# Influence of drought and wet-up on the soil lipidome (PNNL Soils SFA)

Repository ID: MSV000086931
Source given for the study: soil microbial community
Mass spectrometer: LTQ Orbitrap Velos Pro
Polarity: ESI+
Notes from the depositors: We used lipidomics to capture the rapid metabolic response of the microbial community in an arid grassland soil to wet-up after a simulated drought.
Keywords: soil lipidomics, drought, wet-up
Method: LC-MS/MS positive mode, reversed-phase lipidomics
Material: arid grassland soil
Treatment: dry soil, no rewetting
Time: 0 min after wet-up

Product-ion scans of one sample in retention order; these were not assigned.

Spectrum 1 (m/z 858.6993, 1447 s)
# m/z Intensity
696.667 1000
840.716 899
841.698 156
822.781 107
580.296 74
826.924 43
571.577 36
561.478 35
812.770 35
830.588 32

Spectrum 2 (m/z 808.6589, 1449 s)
# m/z Intensity
628.675 1000
790.804 311
646.683 278
630.724 141
528.496 122
516.502 79
262.242 62
616.698 48
498.496 35
510.458 29

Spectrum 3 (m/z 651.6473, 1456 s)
# m/z Intensity
633.597 1000
298.273 467
282.278 434
634.682 339
280.260 331
301.292 318
632.661 307
300.287 304
281.265 294
262.253 285

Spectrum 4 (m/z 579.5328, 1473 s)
# m/z Intensity
579.539 1000
561.541 135
239.156 128
267.178 90
560.567 44
249.208 20
137.074 18
284.261 17
151.108 16
562.447 15

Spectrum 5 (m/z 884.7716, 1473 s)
# m/z Intensity
866.847 1000
370.206 272
340.220 216
866.200 205
848.729 135
867.791 116
589.512 71
352.228 52
299.165 51
591.521 49

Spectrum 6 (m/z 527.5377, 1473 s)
# m/z Intensity
509.570 1000
297.333 756
270.306 632
298.337 562
97.101 514
93.054 513
508.581 494
511.202 467
159.088 441
323.358 427

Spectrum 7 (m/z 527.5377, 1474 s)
# m/z Intensity
317.254 1000
509.530 187
303.222 150
299.327 103
269.244 72
283.268 58
285.283 57

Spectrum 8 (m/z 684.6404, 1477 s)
# m/z Intensity
666.634 1000
648.623 403
282.279 285
281.266 179
280.263 172
263.255 163
296.294 161
300.289 142
262.252 140
299.277 110

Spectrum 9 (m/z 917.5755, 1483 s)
# m/z Intensity
579.258 1000
639.279 800
607.254 625
565.243 543
885.550 364
552.272 356
606.246 283
503.243 253
799.551 184
521.253 180

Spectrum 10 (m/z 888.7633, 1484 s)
# m/z Intensity
871.780 1000
610.345 810
870.801 633
609.361 395
853.844 112
591.476 95
611.307 69
852.812 66
595.545 66
608.436 51

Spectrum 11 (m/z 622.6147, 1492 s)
# m/z Intensity
267.267 1000
323.330 980
312.325 116
295.298 49
604.648 40
594.644 32
95.085 28
300.325 28
356.386 27
352.393 23

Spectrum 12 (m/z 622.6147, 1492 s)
# m/z Intensity
323.324 1000
604.669 854
267.248 691
356.402 124
300.313 88
312.332 87
295.323 54
605.640 54
594.726 36
593.871 31

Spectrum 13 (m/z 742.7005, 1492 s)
# m/z Intensity
724.709 1000
723.836 422
725.634 200
684.760 115
706.704 108
472.416 80
441.284 74
681.732 47
696.664 43
486.435 43

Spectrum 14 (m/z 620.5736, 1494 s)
# m/z Intensity
602.637 1000
592.705 767
603.609 487
265.282 236
321.293 198
266.303 196
284.357 184
354.430 137
585.612 132
231.229 109

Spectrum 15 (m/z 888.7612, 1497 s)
# m/z Intensity
871.760 1000
870.801 534
853.887 132
610.402 109
609.301 87
591.475 80
595.515 60
852.820 54
589.628 52
593.547 48

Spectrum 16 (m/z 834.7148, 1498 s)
# m/z Intensity
816.796 1000
817.676 222
563.472 167
799.764 84
547.484 80
798.833 64
569.494 63
545.475 48
802.799 20

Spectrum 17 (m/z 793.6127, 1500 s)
# m/z Intensity
775.716 1000
761.645 212
355.160 123
196.991 105
743.630 90
757.797 66
729.616 64
609.586 55
711.693 54
669.552 52

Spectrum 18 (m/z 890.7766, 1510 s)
# m/z Intensity
872.808 1000
873.720 686
890.768 491
855.804 206
597.514 201
596.552 170
612.228 127
854.793 96
595.601 79
599.569 74

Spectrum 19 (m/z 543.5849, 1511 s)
# m/z Intensity
319.342 1000
165.121 742
543.578 738
125.090 605
347.332 604
263.250 534
151.103 486
179.161 414
333.354 379
139.086 361

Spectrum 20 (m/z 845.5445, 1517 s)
# m/z Intensity
566.245 1000
567.246 911
504.246 733
505.249 630
503.243 275
565.243 275
569.361 183
522.257 174
523.260 139
817.647 90

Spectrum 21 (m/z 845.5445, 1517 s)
# m/z Intensity
567.243 1000
566.285 951
565.289 274
827.759 269
569.333 110
827.004 71
817.731 62
504.284 59
579.473 54
505.299 48

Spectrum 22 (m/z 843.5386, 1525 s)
# m/z Intensity
565.256 1000
825.780 121
577.389 66
503.276 57
565.879 41
825.013 29

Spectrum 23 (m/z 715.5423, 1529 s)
# m/z Intensity
696.786 1000
697.714 852
529.519 122
227.097 97
633.483 76
659.446 75
541.497 73
591.490 73
679.726 68
187.013 63

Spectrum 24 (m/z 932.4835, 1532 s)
# m/z Intensity
594.167 1000
653.180 826
654.184 177
520.130 107
932.479 104
621.154 96
593.158 76
872.464 51
521.134 45
578.177 40

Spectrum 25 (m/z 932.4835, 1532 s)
# m/z Intensity
654.207 1000
653.275 304
594.238 92
914.832 77
872.581 58
622.214 42
655.175 37
913.844 34
900.553 29
621.218 22

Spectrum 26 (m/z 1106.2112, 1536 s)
# m/z Intensity
553.609 1000
552.606 486
554.613 484
296.331 42
297.333 26

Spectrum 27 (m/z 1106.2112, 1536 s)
# m/z Intensity
553.620 1000
554.579 521
552.695 506

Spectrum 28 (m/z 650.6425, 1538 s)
# m/z Intensity
340.356 1000
650.636 513
323.330 254
295.299 235
632.634 147
322.346 84
284.294 63
266.284 36
282.278 31
300.289 30

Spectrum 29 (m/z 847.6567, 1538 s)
# m/z Intensity
829.842 1000
828.987 121
689.543 78
811.815 68
830.903 60
581.482 56
635.499 33
819.687 26

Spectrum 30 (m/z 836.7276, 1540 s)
# m/z Intensity
818.754 1000
819.727 348
571.520 186
563.490 142
549.518 116
801.803 100
569.491 92
565.529 86
545.497 51
800.699 51
